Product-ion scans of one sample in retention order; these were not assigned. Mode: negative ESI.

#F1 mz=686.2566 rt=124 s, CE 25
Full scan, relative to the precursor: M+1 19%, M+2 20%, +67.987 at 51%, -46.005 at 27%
strong (>30%): 102.9468 146.9366 190.9258 536.2407 580.2302
medium (5-30%): 96.9585 197.2127 217.2266 230.7865 379.7835 626.2326

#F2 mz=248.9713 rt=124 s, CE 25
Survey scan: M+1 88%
strong (>30%): 248.9714
medium (5-30%): 112.9838 180.9104
weak (<5%): 142.9915 198.9208 203.0130

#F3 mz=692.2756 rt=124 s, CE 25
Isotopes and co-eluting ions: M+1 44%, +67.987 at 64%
strong (>30%): 112.9838
weak (<5%): 76.9218 112.0439 123.8966 142.8987 148.8286 171.1002 254.8242 449.5412 451.0825

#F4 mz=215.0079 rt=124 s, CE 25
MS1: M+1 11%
strong (>30%): 215.0078
weak (<5%): 214.9592 215.0562 215.1267

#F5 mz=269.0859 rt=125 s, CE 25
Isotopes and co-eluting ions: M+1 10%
strong (>30%): 89.0227
weak (<5%): 223.0175 225.2202

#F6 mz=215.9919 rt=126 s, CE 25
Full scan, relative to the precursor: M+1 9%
strong (>30%): 215.9915
weak (<5%): 104.0335 144.0071

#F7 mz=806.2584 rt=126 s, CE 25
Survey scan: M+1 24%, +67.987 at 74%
strong (>30%): 174.9542 242.9415
weak (<5%): 112.9838 146.9595 442.8332

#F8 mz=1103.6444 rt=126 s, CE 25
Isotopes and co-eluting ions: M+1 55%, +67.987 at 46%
strong (>30%): 112.9839
medium (5-30%): 110.9273 156.9265 235.1790 255.2310 480.3068

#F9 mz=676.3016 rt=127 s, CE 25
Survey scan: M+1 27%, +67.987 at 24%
strong (>30%): 112.9838
medium (5-30%): 180.9711
weak (<5%): 96.9580 480.3064

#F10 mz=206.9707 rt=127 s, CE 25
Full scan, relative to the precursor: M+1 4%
strong (>30%): 162.9810 206.9708
medium (5-30%): 118.9911
weak (<5%): 161.0437

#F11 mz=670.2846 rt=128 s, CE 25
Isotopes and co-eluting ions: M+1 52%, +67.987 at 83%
strong (>30%): 174.9542
medium (5-30%): 146.9592

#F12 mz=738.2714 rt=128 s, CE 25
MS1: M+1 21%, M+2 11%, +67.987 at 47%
strong (>30%): 174.9542
medium (5-30%): 146.9602 242.9412
weak (<5%): 88.8810 97.0092 115.9441 228.1494 303.2324

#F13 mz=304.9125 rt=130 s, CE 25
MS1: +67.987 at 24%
strong (>30%): 174.9542
medium (5-30%): 146.9593 158.9764
weak (<5%): 118.9417 126.9032 130.9816 146.9375 162.9309 276.9168 304.9149

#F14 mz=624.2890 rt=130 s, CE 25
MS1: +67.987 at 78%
strong (>30%): 101.0225 128.9578 255.2317 480.3056
medium (5-30%): 110.9276 144.8843

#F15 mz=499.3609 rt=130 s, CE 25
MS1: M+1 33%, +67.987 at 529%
strong (>30%): 125.0953 187.0952 243.1211 255.2309 261.1323 499.3659
medium (5-30%): 226.8522 294.8865 326.7067 338.9277

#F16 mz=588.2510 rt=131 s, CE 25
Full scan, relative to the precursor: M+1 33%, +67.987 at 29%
strong (>30%): 255.2306 452.2762
medium (5-30%): 196.0365 303.2301 435.7966 466.2522 520.2532 528.3077

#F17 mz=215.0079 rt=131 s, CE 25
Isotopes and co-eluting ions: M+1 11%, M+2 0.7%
strong (>30%): 215.0078
weak (<5%): 214.9596 214.9691 215.0470 215.0570 215.1270

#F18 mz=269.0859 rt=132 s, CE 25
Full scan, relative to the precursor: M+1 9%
strong (>30%): 89.0227
weak (<5%): 101.0221 110.9338 119.0322 132.9776 200.9513 200.9694 223.0187 225.2196

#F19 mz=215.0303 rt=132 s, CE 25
strong (>30%): 215.0078
weak (<5%): 214.9595 214.9688 215.0467 215.0571 215.1255

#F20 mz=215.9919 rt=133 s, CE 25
strong (>30%): 215.9915
weak (<5%): 104.0336 144.0071

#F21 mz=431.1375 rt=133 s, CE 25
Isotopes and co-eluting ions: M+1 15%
strong (>30%): 89.0228 161.0436
medium (5-30%): 101.0224 113.0226 174.9530 179.0539 209.0095 221.0651 250.9693 269.2031 294.8855 310.9590

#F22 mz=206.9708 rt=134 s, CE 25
strong (>30%): 162.9810 206.9708
medium (5-30%): 118.9913
weak (<5%): 121.0274 138.9999 161.0437

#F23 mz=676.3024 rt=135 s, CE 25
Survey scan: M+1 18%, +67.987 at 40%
strong (>30%): 112.9839
medium (5-30%): 180.9712 325.9938 562.2448
weak (<5%): 116.0285 202.1463 204.9777 216.2208 365.7737 411.2041 425.9671 533.1356 553.5405 630.2220

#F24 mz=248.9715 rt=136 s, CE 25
strong (>30%): 248.9713
medium (5-30%): 112.9838 180.9104
weak (<5%): 133.8223 136.9078 142.9916 151.0249 154.9722 180.8694 204.8952

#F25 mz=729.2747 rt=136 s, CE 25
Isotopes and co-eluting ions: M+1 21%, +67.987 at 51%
strong (>30%): 417.0084
medium (5-30%): 110.9200 229.2901 236.9450 254.9568 258.8984 298.2107 324.9596 371.0033 398.9996 407.1921 683.2670

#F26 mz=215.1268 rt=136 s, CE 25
strong (>30%): 215.0079
weak (<5%): 214.9587 215.0469 215.0565 215.1261

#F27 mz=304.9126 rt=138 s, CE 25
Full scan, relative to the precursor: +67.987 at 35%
strong (>30%): 174.9542
medium (5-30%): 126.9035 146.9592 158.9764
weak (<5%): 130.9816 229.1921 248.9184 304.9093

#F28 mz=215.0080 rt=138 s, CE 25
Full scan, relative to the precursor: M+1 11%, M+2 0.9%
strong (>30%): 215.0079
weak (<5%): 214.9594 214.9686 215.0468 215.0574 215.1272

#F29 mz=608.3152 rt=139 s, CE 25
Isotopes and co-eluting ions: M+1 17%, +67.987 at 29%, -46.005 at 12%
strong (>30%): 112.9838 562.2407
medium (5-30%): 164.9269 178.7801 197.2264 295.9841 297.9986 409.0776

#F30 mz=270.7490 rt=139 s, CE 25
strong (>30%): 224.9994 270.7490
medium (5-30%): 75.0232 126.9032 126.9956 153.1310 156.9981 186.9267 226.8089

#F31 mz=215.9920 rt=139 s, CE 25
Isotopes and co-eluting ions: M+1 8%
strong (>30%): 215.9914
weak (<5%): 125.8714 144.0074 157.8612

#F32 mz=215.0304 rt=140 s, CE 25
strong (>30%): 215.0078
weak (<5%): 214.9692 215.0471 215.0572 215.1256

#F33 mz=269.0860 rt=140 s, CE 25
strong (>30%): 89.0227
medium (5-30%): 132.9772 200.9519 225.2201
weak (<5%): 161.0191

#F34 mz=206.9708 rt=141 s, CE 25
strong (>30%): 162.9810 206.9708
medium (5-30%): 118.9911
weak (<5%): 161.0443

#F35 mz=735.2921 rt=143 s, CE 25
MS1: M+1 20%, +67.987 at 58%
strong (>30%): 599.3165
medium (5-30%): 152.9941 241.0104 283.2623 315.0457 419.2555
weak (<5%): 90.9905 110.9227 172.8851 193.0382 365.1528 468.2416

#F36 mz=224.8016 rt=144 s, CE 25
strong (>30%): 224.8015
medium (5-30%): 126.9030
weak (<5%): 89.0226 112.9837 131.0108 157.0109 181.1218

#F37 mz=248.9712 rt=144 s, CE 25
strong (>30%): 112.9838 180.9103 248.9713
weak (<5%): 98.8935 136.9078

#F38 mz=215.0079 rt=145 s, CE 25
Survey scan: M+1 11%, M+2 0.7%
strong (>30%): 215.0078
weak (<5%): 214.9691 215.0470 215.0570 215.1260

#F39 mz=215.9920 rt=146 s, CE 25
strong (>30%): 215.9915
weak (<5%): 144.0070

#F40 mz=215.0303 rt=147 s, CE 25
strong (>30%): 215.0078
weak (<5%): 214.9586 215.0465 215.0562 215.1258

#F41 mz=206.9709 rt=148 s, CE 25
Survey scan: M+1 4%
strong (>30%): 162.9810 206.9708
medium (5-30%): 118.9912
weak (<5%): 161.0436

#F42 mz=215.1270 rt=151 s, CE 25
strong (>30%): 215.0078
weak (<5%): 214.9594 214.9690 215.0469 215.0571 215.1259

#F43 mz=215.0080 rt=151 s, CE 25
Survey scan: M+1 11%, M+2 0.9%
strong (>30%): 215.0078
weak (<5%): 214.9583 215.0469 215.0564 215.1269

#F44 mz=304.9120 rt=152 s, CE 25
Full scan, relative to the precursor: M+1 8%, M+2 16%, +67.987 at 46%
strong (>30%): 174.9541
medium (5-30%): 146.9592
weak (<5%): 158.9767 227.0468 304.9113

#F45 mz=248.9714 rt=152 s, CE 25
strong (>30%): 112.9838 180.9103 248.9713
weak (<5%): 136.9080 152.9154 198.9212 220.9032 227.8267

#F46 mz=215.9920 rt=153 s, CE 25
strong (>30%): 215.9917
weak (<5%): 144.0071

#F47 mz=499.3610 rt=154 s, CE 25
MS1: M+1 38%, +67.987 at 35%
strong (>30%): 125.0953 187.0948 243.1209 255.2312 261.1328 294.8870 499.3664
medium (5-30%): 79.9293 174.9544 304.9105 341.9566

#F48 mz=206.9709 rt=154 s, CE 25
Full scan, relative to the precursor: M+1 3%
strong (>30%): 162.9810 206.9708
medium (5-30%): 118.9912
weak (<5%): 121.0276 161.0437

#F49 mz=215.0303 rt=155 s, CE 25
strong (>30%): 215.0078
weak (<5%): 214.9588 215.0466 215.0561 215.1258

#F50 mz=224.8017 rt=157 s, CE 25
strong (>30%): 224.8015
medium (5-30%): 126.9032
weak (<5%): 89.0226 157.0099

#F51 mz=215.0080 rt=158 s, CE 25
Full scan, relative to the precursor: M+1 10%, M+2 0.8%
strong (>30%): 215.0078
weak (<5%): 214.9588 215.0470 215.0566

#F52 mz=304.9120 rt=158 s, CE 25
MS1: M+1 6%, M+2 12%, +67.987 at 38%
strong (>30%): 174.9542
medium (5-30%): 146.9592
weak (<5%): 158.9766 248.9206 304.9131

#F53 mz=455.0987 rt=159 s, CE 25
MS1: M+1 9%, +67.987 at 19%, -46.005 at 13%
strong (>30%): 112.9841 174.9542 230.7751 318.9053
medium (5-30%): 79.0642 116.0543 144.8812 181.0856 264.8469 281.1489 299.7538

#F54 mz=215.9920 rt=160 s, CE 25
strong (>30%): 215.9913
weak (<5%): 144.0071 157.8610

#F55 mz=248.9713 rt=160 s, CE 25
strong (>30%): 112.9838 180.9104 248.9713
weak (<5%): 136.9075 154.9721 198.9208 220.9028 230.7680

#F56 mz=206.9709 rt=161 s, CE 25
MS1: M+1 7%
strong (>30%): 162.9809 206.9708
medium (5-30%): 118.9911
weak (<5%): 121.0274 161.0443

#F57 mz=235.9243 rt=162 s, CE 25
strong (>30%): 103.9186 168.0262
medium (5-30%): 79.0285 87.9234 98.2650 116.4051 117.9710 123.9451 124.0055 125.4912 146.9368 184.4608 190.9268 228.5575

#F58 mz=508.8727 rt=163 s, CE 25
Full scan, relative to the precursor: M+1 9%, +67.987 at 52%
strong (>30%): 283.2623 304.9120
medium (5-30%): 174.9544
weak (<5%): 80.0936 264.1153

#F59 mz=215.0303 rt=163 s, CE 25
strong (>30%): 215.0078
weak (<5%): 214.9584 214.9693 215.0470 215.0565 215.1255

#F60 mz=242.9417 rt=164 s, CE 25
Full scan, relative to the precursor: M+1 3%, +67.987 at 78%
strong (>30%): 174.9542
medium (5-30%): 146.9592

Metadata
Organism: Mus musculus
MS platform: Thermo Q Exactive Plus Orbitrap
Genotype: LBP overexpression knock-in (LBP KI/KI)
Treatment: normal diet
Method: negative mode, reversed phase C18
Material: liver
Time: 16 weeks
This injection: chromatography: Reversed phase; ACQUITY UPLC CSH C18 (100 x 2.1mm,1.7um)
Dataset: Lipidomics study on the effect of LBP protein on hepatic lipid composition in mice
